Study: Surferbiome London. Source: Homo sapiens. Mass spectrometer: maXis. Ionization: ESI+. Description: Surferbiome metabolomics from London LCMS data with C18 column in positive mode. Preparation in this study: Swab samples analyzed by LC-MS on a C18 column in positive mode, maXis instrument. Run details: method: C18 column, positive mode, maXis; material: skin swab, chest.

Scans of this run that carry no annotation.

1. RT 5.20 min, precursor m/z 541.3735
<peaks>
99.0438 / 37
101.0620 / 39
127.1188 / 38
135.0808 / 72
137.0966 / 39
143.1082 / 100
151.1118 / 43
153.0932 / 39
155.1077 / 63
163.1127 / 42
165.1339 / 47
170.1096 / 43
177.1227 / 40
179.1481 / 60
191.1425 / 40
221.1553 / 40
223.1432 / 40
225.1499 / 38
235.1717 / 37
323.2262 / 44
327.2026 / 42
364.2147 / 45
505.3479 / 82
507.3702 / 49
521.3483 / 46
522.3504 / 45
525.3782 / 49
539.3179 / 67
</peaks>

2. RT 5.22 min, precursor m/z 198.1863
<peaks>
81.0711 / 10
109.0639 / 6
122.0995 / 12
126.1367 / 11
132.0425 / 12
135.0841 / 9
137.0621 / 12
137.0970 / 8
137.1296 / 12
139.0099 / 6
140.0478 / 12
153.0908 / 10
160.9895 / 11
175.0291 / 7
179.0095 / 6
180.1123 / 10
181.0985 / 13
181.1462 / 9
185.0437 / 10
188.0029 / 10
198.1862 / 100
</peaks>

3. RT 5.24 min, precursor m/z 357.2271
<peaks>
75.9566 / 28
84.0432 / 30
93.0757 / 31
99.0786 / 30
109.1013 / 29
110.0752 / 30
113.1011 / 29
121.1066 / 44
124.0845 / 31
125.0969 / 59
141.0930 / 34
149.0617 / 35
153.0940 / 31
159.0859 / 30
163.0771 / 100
169.1295 / 39
219.1332 / 29
232.0541 / 30
238.1600 / 39
293.2131 / 64
298.1595 / 38
305.2550 / 31
309.1945 / 29
314.1017 / 29
319.2228 / 33
323.2592 / 33
339.2911 / 31
357.2309 / 60
</peaks>

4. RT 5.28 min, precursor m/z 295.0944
<peaks>
99.0366 / 25
109.0519 / 24
111.0329 / 26
119.0348 / 18
121.0469 / 26
125.0376 / 28
127.0548 / 28
135.0566 / 20
138.0304 / 17
139.0506 / 29
149.0279 / 21
161.0589 / 21
167.0299 / 27
178.9261 / 20
189.0276 / 38
193.0335 / 24
195.0509 / 25
207.0465 / 25
209.0237 / 27
219.1070 / 24
241.0169 / 18
249.1182 / 23
259.0970 / 28
277.0565 / 37
277.0930 / 100
278.0973 / 18
279.1062 / 88
295.0970 / 54
</peaks>

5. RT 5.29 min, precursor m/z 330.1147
<peaks>
81.0364 / 5
93.0297 / 5
95.0411 / 7
99.0361 / 5
104.9872 / 9
119.0305 / 8
121.0476 / 6
137.0003 / 8
139.0481 / 14
143.0439 / 5
148.9938 / 100
149.0652 / 6
149.9995 / 5
169.0313 / 8
185.0337 / 7
189.0805 / 5
251.0542 / 5
268.1432 / 7
277.0942 / 14
279.1071 / 9
293.0803 / 7
294.0800 / 5
295.0965 / 18
297.0856 / 5
297.1146 / 6
298.0251 / 5
312.1126 / 8
314.9786 / 8
</peaks>

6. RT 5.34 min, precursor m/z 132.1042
<peaks>
81.9903 / 11
86.0970 / 100
86.1198 / 19
86.9594 / 5
87.1003 / 20
97.0617 / 11
113.9740 / 17
132.1030 / 97
</peaks>

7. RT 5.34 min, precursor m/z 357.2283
<peaks>
80.0525 / 19
86.1069 / 20
95.0511 / 25
103.0784 / 21
107.0926 / 25
118.0829 / 19
119.0873 / 31
135.1237 / 20
136.1145 / 19
154.1185 / 19
155.1394 / 19
158.0848 / 21
163.0784 / 100
189.1170 / 26
195.0845 / 22
207.1375 / 31
213.1833 / 19
219.2101 / 20
240.0962 / 19
241.1539 / 22
243.1646 / 19
262.2285 / 20
267.2060 / 26
270.2137 / 22
278.1727 / 19
281.1879 / 19
302.1240 / 23
355.2859 / 42
</peaks>

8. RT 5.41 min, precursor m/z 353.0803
<peaks>
95.0937 / 10
109.0641 / 11
119.0895 / 11
125.1054 / 17
135.0775 / 10
135.1283 / 12
149.0573 / 10
149.0937 / 20
151.0785 / 12
160.9949 / 12
161.1311 / 10
163.0748 / 21
165.1324 / 12
174.0866 / 11
175.1340 / 10
179.1748 / 11
183.1013 / 12
196.1354 / 10
217.1225 / 12
251.1175 / 11
258.9010 / 12
259.2049 / 11
261.2230 / 17
267.0533 / 10
269.2310 / 10
337.2662 / 15
351.2169 / 25
353.0793 / 100
</peaks>

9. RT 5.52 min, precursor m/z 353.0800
<peaks>
91.0550 / 19
97.1086 / 17
101.0599 / 21
103.0823 / 18
108.0885 / 18
125.0630 / 18
135.0797 / 16
145.1035 / 18
147.1219 / 22
161.0553 / 16
167.1051 / 16
169.1206 / 16
173.1016 / 18
194.1249 / 17
199.1451 / 18
219.1393 / 35
251.1772 / 30
269.0775 / 18
272.0169 / 18
283.1712 / 17
289.2244 / 19
306.2355 / 16
317.2099 / 24
322.6892 / 19
331.1933 / 20
345.1901 / 18
351.2150 / 22
353.0787 / 100
</peaks>

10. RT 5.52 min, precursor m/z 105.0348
<peaks>
95.6333 / 8
105.0358 / 100
</peaks>

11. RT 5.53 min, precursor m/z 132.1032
<peaks>
86.0984 / 33
91.0019 / 12
102.8927 / 16
110.0587 / 12
113.0611 / 13
113.9803 / 14
118.0526 / 18
132.1029 / 100
</peaks>

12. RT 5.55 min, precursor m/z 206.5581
<peaks>
97.1045 / 26
99.0416 / 16
105.0342 / 100
105.1185 / 9
106.0346 / 23
107.0122 / 9
124.0269 / 11
125.0895 / 31
147.1193 / 17
150.0999 / 23
152.0767 / 24
155.9944 / 14
160.9905 / 66
161.9949 / 17
164.1577 / 17
178.9975 / 18
182.9727 / 14
191.1009 / 16
195.0478 / 96
195.2257 / 15
195.9597 / 10
195.9986 / 9
196.9488 / 25
197.0121 / 31
198.0103 / 17
199.8861 / 37
</peaks>
